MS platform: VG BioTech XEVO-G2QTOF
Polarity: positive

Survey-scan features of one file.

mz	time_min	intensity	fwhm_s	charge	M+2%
186.959	2.90	3.8e2	1	-	-
111.018	2.90	3.1e2	1	-	-
188.072	2.90	4.4e2	1	-	-
196.046	2.90	2.6e2	1	-	-
163.075	2.91	4.5e2	2	-	-
130.966	2.91	5.6e2	3	-	-
395.022	2.91	3.3e2	1	-	-
199.990	2.92	2.8e2	0	-	-
342.113	2.92	2.8e2	1	-	-
158.081	2.94	2.8e2	1	-	-
158.098	2.94	2.8e2	1	-	-
158.084	2.94	3.8e2	1	-	-
182.984	2.95	3.4e2	2	-	-
207.064	2.95	4.2e2	1	-	-
113.963	2.95	2.9e2	1	-	-
110.020	2.96	4.8e2	4	-	-
141.959	2.96	4.5e2	1	-	-
158.002	2.97	5.6e2	1	-	-
381.177	2.97	3.5e2	2	-	-
179.111	2.98	4.1e2	2	-	-
141.960	2.98	4.0e2	1	-	-
130.969	2.98	3.0e2	1	-	-
171.150	2.98	2.7e2	1	-	-
182.989	2.98	2.7e2	2	-	-
182.985	3.01	3.0e2	1	-	-
441.042	3.02	2.9e2	1	-	-
224.069	3.02	3.2e2	2	-	-
467.071	3.02	2.6e2	0	-	-
158.003	3.02	3.6e2	1	-	-
452.116	3.03	3.0e2	1	-	-
184.115	3.03	6.1e2	2	-	-
548.042	3.04	3.6e2	2	-	-
175.038	3.04	3.2e2	3	-	-
467.071	3.04	4.9e2	1	1	-
381.139	3.04	4.6e2	2	1	-
416.160	3.04	5.0e2	2	-	-
185.121	3.04	2.6e2	2	-	-
254.105	3.05	5.9e2	1	1	-
277.168	3.06	5.8e2	3	1	-
498.170	3.07	3.2e2	2	1	-
422.024	3.07	5.5e2	3	1	-
239.049	3.07	3.0e2	3	-	-
174.038	3.07	2.9e2	3	-	-
209.055	3.07	4.7e2	3	-	-
131.069	3.07	4.6e2	2	-	-
249.091	3.07	4.1e2	3	-	-
407.071	3.07	3.5e2	4	-	-
189.047	3.07	2.6e2	3	-	-
422.018	3.10	4.9e2	3	-	-
128.951	3.11	3.2e2	1	-	-
141.959	3.11	2.9e2	3	-	-
502.984	3.11	2.6e2	1	-	-
277.165	3.11	5.4e2	1	-	-
112.017	3.12	3.2e2	0	-	-
277.169	3.12	3.4e2	1	-	-
111.019	3.13	5.8e2	2	-	-
141.957	3.14	3.4e2	1	-	-
186.953	3.14	3.6e2	1	-	-
158.003	3.15	3.3e2	2	-	-
369.121	3.15	4.2e2	1	-	-
182.985	3.16	2.9e2	4	-	-
369.105	3.16	2.7e2	1	-	-
158.006	3.16	3.0e2	1	-	-
339.119	3.17	5.3e2	2	-	-
158.003	3.17	5.4e2	2	-	-
112.017	3.18	2.8e2	1	-	-
110.020	3.18	5.5e2	1	-	-
182.985	3.20	2.8e2	1	-	-
128.947	3.22	2.7e2	1	-	-
182.984	3.22	3.3e2	1	-	-
353.130	3.22	3.2e2	1	-	-
171.995	3.22	2.8e2	1	-	-
141.958	3.23	4.0e2	1	-	-
441.151	3.24	3.3e2	1	-	-
111.020	3.24	5.2e2	3	-	-
422.138	3.24	5.6e2	1	-	-
279.092	3.25	2.6e2	1	-	-
422.133	3.26	4.1e2	1	-	-
208.070	3.26	2.8e2	1	-	-
129.066	3.27	3.7e2	1	-	-
111.018	3.28	4.8e2	1	-	-
374.125	3.29	3.7e2	1	-	-
199.988	3.31	3.1e2	1	-	-
158.000	3.31	3.3e2	1	-	-
112.018	3.31	2.9e2	1	-	-
130.966	3.32	4.5e2	2	-	-
381.223	3.32	3.4e2	1	-	-
171.149	3.32	2.7e2	2	-	-
158.002	3.32	5.2e2	4	-	-
364.116	3.33	2.6e2	1	-	-
128.953	3.33	2.7e2	1	-	-
440.046	3.34	5.7e2	0	-	-
312.109	3.34	2.8e2	1	-	-
387.125	3.35	4.0e2	1	-	-
312.106	3.35	3.6e2	1	-	-
427.079	3.35	2.8e2	1	-	-
171.146	3.35	2.9e2	1	-	-
795.246	3.35	2.9e2	1	-	-
279.096	3.35	2.8e2	1	-	-
811.193	3.35	4.0e2	1	-	-
549.179	3.35	3.5e2	2	-	-
827.164	3.36	4.7e2	1	1	-
414.087	3.36	4.6e2	1	-	-
415.091	3.36	5.2e2	2	-	-
795.232	3.36	3.3e2	1	-	-
147.045	3.36	2.7e2	2	-	-
790.284	3.36	5.4e2	1	-	-
826.159	3.36	4.1e2	1	-	-
331.115	3.36	3.6e2	1	-	-
378.025	3.36	3.5e2	1	-	-
665.112	3.37	5.6e2	3	1	-
811.206	3.37	4.9e2	2	-	-
418.169	3.37	2.8e2	1	-	-
426.090	3.37	5.7e2	2	-	-
427.083	3.37	3.6e2	1	-	-
800.205	3.37	3.3e2	1	2	-
773.242	3.37	2.8e2	1	1	-
325.112	3.37	5.1e2	2	-	-
414.095	3.37	4.7e2	1	-	-
369.112	3.37	3.7e2	1	-	-
176.042	3.37	2.6e2	1	-	-
325.117	3.37	4.4e2	1	-	-
607.643	3.37	3.0e2	1	-	-
141.959	3.38	4.4e2	4	-	-
378.020	3.38	3.8e2	1	1	-
800.214	3.38	3.4e2	1	-	-
409.109	3.38	4.4e2	1	-	-
411.091	3.38	2.7e2	1	-	-
433.190	3.38	2.8e2	1	-	-
487.053	3.38	5.2e2	2	-	-
414.081	3.38	3.4e2	1	-	-
608.657	3.38	2.7e2	1	-	-
182.987	3.39	3.3e2	1	-	-
174.970	3.39	2.8e2	3	-	-
308.113	3.40	3.4e2	1	-	-
426.094	3.40	2.7e2	0	-	-
189.125	3.41	2.7e2	1	-	-
111.021	3.42	4.3e2	1	-	-
225.149	3.42	6.0e2	2	-	-
419.697	3.42	2.7e2	1	-	-
386.117	3.42	4.1e2	2	-	-
440.111	3.42	3.0e2	1	-	-
158.003	3.43	3.8e2	1	-	-
356.119	3.43	5.0e2	2	-	-
422.165	3.43	3.5e2	2	-	-
427.123	3.43	2.6e2	1	-	-
112.020	3.43	3.4e2	1	-	-
189.128	3.43	5.6e2	1	-	-
130.964	3.43	3.4e2	1	-	-
355.182	3.43	2.8e2	0	-	-
425.155	3.43	3.1e2	1	-	-
147.043	3.43	2.6e2	4	-	-
123.115	3.44	4.0e2	2	-	-
440.117	3.44	2.8e2	2	-	-
179.072	3.44	3.5e2	1	-	-
189.126	3.44	4.3e2	1	-	-
175.041	3.45	3.7e2	1	-	-
355.119	3.45	2.8e2	1	-	-
356.127	3.45	3.2e2	1	-	-
355.176	3.45	3.1e2	1	-	-
422.167	3.45	3.1e2	0	-	-
373.127	3.45	3.6e2	2	-	-
177.056	3.45	3.2e2	1	-	-
130.967	3.46	4.3e2	6	-	-
182.985	3.46	2.9e2	1	-	-
341.139	3.46	3.0e2	2	-	-
110.020	3.47	5.1e2	3	-	-
111.020	3.47	6.3e2	2	-	-
441.054	3.47	3.4e2	1	-	-
426.084	3.47	3.6e2	1	-	-
175.039	3.47	5.5e2	2	-	-
182.985	3.47	3.0e2	1	-	-
440.040	3.48	5.0e2	2	-	-
226.078	3.48	3.6e2	2	-	-
209.155	3.48	2.7e2	1	-	-
386.120	3.48	3.6e2	2	-	-
400.132	3.49	4.8e2	1	-	-
186.954	3.49	4.1e2	1	-	-
171.995	3.49	3.2e2	0	-	-
440.052	3.49	2.8e2	1	-	-
219.060	3.49	2.6e2	2	-	-
401.123	3.49	3.1e2	1	1	-
128.952	3.49	2.8e2	1	-	-
161.079	3.50	4.0e2	2	-	-
382.097	3.50	2.8e2	2	-	-
432.187	3.50	3.8e2	1	-	-
355.114	3.51	4.3e2	1	-	-
111.022	3.51	4.0e2	1	-	-
343.115	3.51	2.7e2	1	-	-
532.999	3.51	2.6e2	1	-	-
401.125	3.51	3.3e2	2	-	-
373.123	3.51	3.8e2	1	-	-
177.079	3.51	3.3e2	3	-	-
425.089	3.51	2.9e2	1	-	-
130.966	3.52	4.5e2	1	-	-
112.020	3.52	3.2e2	1	-	-
373.127	3.52	2.6e2	1	-	-
110.022	3.52	4.5e2	1	-	-
355.122	3.53	6.0e2	2	1	-
705.216	3.53	3.4e2	2	1	-
352.103	3.53	3.2e2	1	-	-
135.120	3.53	2.7e2	1	-	-
191.034	3.54	3.6e2	1	-	-
215.073	3.54	3.5e2	2	-	-
189.129	3.54	5.9e2	1	-	-
128.953	3.54	2.6e2	1	-	-
227.163	3.54	4.8e2	1	-	-
135.116	3.54	4.7e2	1	-	-
160.073	3.55	3.5e2	1	-	-
225.079	3.55	5.8e2	1	-	-
123.080	3.55	4.0e2	1	-	-
110.023	3.55	3.5e2	1	-	-
161.132	3.55	4.4e2	2	-	-
160.078	3.55	4.0e2	1	-	-
440.116	3.55	4.8e2	1	-	-
163.112	3.56	4.7e2	2	-	-
371.204	3.56	2.7e2	2	-	-
158.000	3.56	2.7e2	1	-	-
112.017	3.56	3.3e2	1	-	-
135.118	3.57	3.1e2	1	-	-
161.134	3.57	2.9e2	1	-	-
427.170	3.57	2.8e2	1	-	-
113.964	3.57	2.8e2	1	-	-
128.951	3.58	4.2e2	0	-	-
141.963	3.58	2.6e2	1	-	-
158.003	3.59	4.5e2	2	-	-
425.155	3.59	4.8e2	1	-	-
154.990	3.59	2.7e2	1	-	-
225.076	3.59	2.6e2	2	-	-
130.968	3.60	3.6e2	2	-	-
209.151	3.60	2.7e2	2	-	-
353.169	3.60	6.2e2	1	-	-
112.018	3.60	4.2e2	0	-	-
197.119	3.61	2.8e2	1	-	-
141.957	3.62	3.4e2	2	-	-
130.966	3.62	5.3e2	2	-	-
197.113	3.62	2.7e2	1	-	-
112.020	3.63	3.4e2	1	-	-
110.018	3.63	6.2e2	1	-	-
209.155	3.63	3.8e2	1	-	-
182.987	3.63	3.0e2	3	-	-
111.020	3.64	6.1e2	4	-	-
141.959	3.64	3.6e2	2	-	-
191.143	3.64	3.2e2	1	-	-
112.017	3.64	2.8e2	1	-	-
706.204	3.64	2.6e2	1	-	-
158.002	3.64	3.2e2	1	-	-
705.210	3.64	5.5e2	2	-	-
191.036	3.65	2.9e2	1	-	-
191.142	3.65	5.4e2	1	-	-
325.054	3.65	4.0e2	1	-	-
325.050	3.66	2.8e2	1	-	-
199.989	3.66	3.0e2	1	-	-
112.018	3.67	3.4e2	1	-	-
210.161	3.67	2.6e2	1	-	-
335.163	3.67	3.6e2	1	-	-
158.006	3.67	3.4e2	1	-	-
141.961	3.68	2.9e2	3	-	-
227.166	3.68	3.2e2	1	-	-
325.060	3.69	3.0e2	1	-	-
200.093	3.70	4.7e2	1	-	-
237.184	3.70	3.5e2	1	-	-
112.018	3.70	3.3e2	0	-	-
111.021	3.70	5.1e2	2	-	-
182.988	3.71	3.1e2	1	-	-
104.033	3.71	3.5e2	2	-	-
158.004	3.71	3.4e2	2	-	-
225.148	3.71	2.6e2	1	-	-
141.958	3.72	3.0e2	4	-	-
162.055	3.73	4.9e2	2	-	-
182.987	3.73	3.5e2	2	-	-
158.001	3.74	3.2e2	1	-	-
207.064	3.75	4.2e2	1	-	-
186.961	3.75	5.4e2	1	1	-
159.043	3.75	3.1e2	1	-	-
340.162	3.76	5.0e2	3	-	-
207.138	3.76	3.5e2	3	-	-
158.002	3.76	3.4e2	1	-	-
141.959	3.77	3.8e2	4	-	-
231.049	3.77	5.8e2	3	-	-
361.091	3.78	6.2e2	1	-	-
112.018	3.78	3.8e2	1	-	-
353.171	3.78	5.1e2	1	-	-
158.006	3.79	3.8e2	1	-	-
199.987	3.79	2.7e2	4	-	-
417.072	3.79	2.7e2	3	-	-
111.020	3.82	6.2e2	4	-	-
182.985	3.82	4.1e2	1	-	-
207.067	3.82	4.0e2	1	-	-
130.966	3.82	5.6e2	7	-	-
279.091	3.83	3.2e2	2	-	-
162.095	3.83	3.4e2	2	-	-
207.064	3.84	4.6e2	2	-	-
112.017	3.84	3.9e2	0	-	-
315.133	3.84	3.6e2	1	-	-
310.644	3.85	2.7e2	1	-	-
151.079	3.85	2.6e2	1	-	-
112.017	3.85	4.2e2	1	-	-
369.189	3.85	3.5e2	2	-	-
799.341	3.85	6.3e2	3	1	-
235.182	3.85	4.4e2	1	-	-
425.157	3.85	3.9e2	1	-	-
189.128	3.85	5.6e2	1	-	-
151.075	3.85	3.9e2	2	-	-
800.334	3.86	3.8e2	2	1	-
279.097	3.86	2.7e2	2	-	-
109.064	3.86	2.7e2	2	-	-
207.068	3.86	3.0e2	1	-	-
318.138	3.86	2.6e2	1	-	-
425.149	3.86	3.0e2	0	-	-
199.990	3.86	2.9e2	1	-	-
158.003	3.87	4.3e2	2	-	-
310.640	3.87	2.8e2	2	-	-
128.950	3.88	3.6e2	1	-	-
141.957	3.88	3.5e2	2	-	-
207.141	3.88	4.2e2	1	-	-
141.959	3.89	3.4e2	2	-	-
154.990	3.89	2.6e2	1	-	-
279.095	3.90	2.7e2	1	-	-
110.018	3.90	5.5e2	1	-	-
171.150	3.90	2.8e2	1	-	-
207.136	3.91	4.4e2	2	1	-
207.142	3.92	3.3e2	1	-	-
171.995	3.92	3.0e2	2	-	-
130.966	3.93	5.4e2	6	-	-
199.991	3.93	2.8e2	2	-	-
207.065	3.93	3.3e2	3	-	-
141.959	3.93	4.9e2	3	-	-
158.005	3.94	3.5e2	1	-	-
235.181	3.94	2.6e2	1	-	-
112.017	3.95	3.8e2	1	-	-
342.237	3.95	3.7e2	2	-	-
113.963	3.96	2.6e2	3	-	-
169.977	3.96	2.7e2	1	-	-
128.951	3.97	3.4e2	5	-	-
158.003	3.98	4.6e2	4	-	-
177.051	3.98	3.1e2	1	-	-
206.055	3.99	3.7e2	1	-	-
158.001	3.99	3.6e2	2	-	-
437.075	3.99	3.0e2	1	-	-
208.143	3.99	6.3e2	3	-	-
167.109	3.99	3.9e2	1	-	-
440.113	4.00	4.8e2	3	-	-
161.080	4.00	4.5e2	2	-	-
147.117	4.00	5.1e2	1	-	-
149.094	4.00	4.3e2	1	-	-
919.189	4.00	2.8e2	1	-	-
144.067	4.00	3.6e2	1	-	-
107.085	4.00	3.1e2	2	-	-
123.080	4.01	2.9e2	2	-	-
161.076	4.01	2.6e2	1	-	-
151.077	4.01	3.5e2	1	-	-
238.072	4.01	5.6e2	2	-	-
440.107	4.01	2.7e2	1	-	-
167.106	4.02	3.7e2	2	-	-
171.996	4.02	3.2e2	1	-	-
279.092	4.02	2.8e2	1	1	-
223.134	4.02	4.8e2	1	-	-
223.130	4.03	4.0e2	1	1	-
112.017	4.04	3.4e2	1	-	-
207.068	4.04	2.9e2	1	-	-
207.063	4.04	3.7e2	3	-	-
209.153	4.05	2.8e2	1	-	-
160.072	4.06	3.8e2	1	-	-
219.103	4.06	5.7e2	2	-	-
399.127	4.06	3.4e2	1	-	-
154.991	4.06	2.7e2	1	-	-
219.100	4.06	6.0e2	2	-	-
158.001	4.06	3.7e2	1	-	-
279.093	4.07	2.6e2	1	-	-
182.985	4.08	3.3e2	6	-	-
219.103	4.09	3.6e2	2	-	-
112.016	4.09	2.8e2	1	-	-
206.084	4.09	2.8e2	3	-	-
112.017	4.12	4.4e2	1	-	-
175.148	4.12	2.9e2	1	-	-
128.950	4.12	3.4e2	4	-	-
325.109	4.12	2.9e2	2	-	-
113.963	4.12	2.6e2	1	-	-
237.113	4.14	3.8e2	1	-	-
154.990	4.14	3.2e2	0	-	-
130.969	4.14	3.6e2	1	-	-
199.989	4.14	3.0e2	2	-	-
141.963	4.15	2.8e2	1	-	-
113.964	4.16	3.3e2	1	-	-
209.153	4.16	2.7e2	1	-	-
130.966	4.16	5.2e2	9	-	-
355.119	4.16	5.2e2	2	-	-
325.109	4.17	3.6e2	2	-	-
182.987	4.17	2.6e2	3	-	-
128.951	4.17	2.9e2	3	-	-
112.015	4.17	3.2e2	1	-	-
425.165	4.18	5.0e2	1	-	-
441.135	4.18	3.7e2	2	1	-
155.071	4.19	5.0e2	2	-	-
464.212	4.19	3.1e2	2	-	-
512.200	4.19	4.0e2	2	-	-
207.138	4.19	4.5e2	1	-	-
158.003	4.19	4.0e2	2	-	-
112.017	4.20	3.3e2	3	-	-
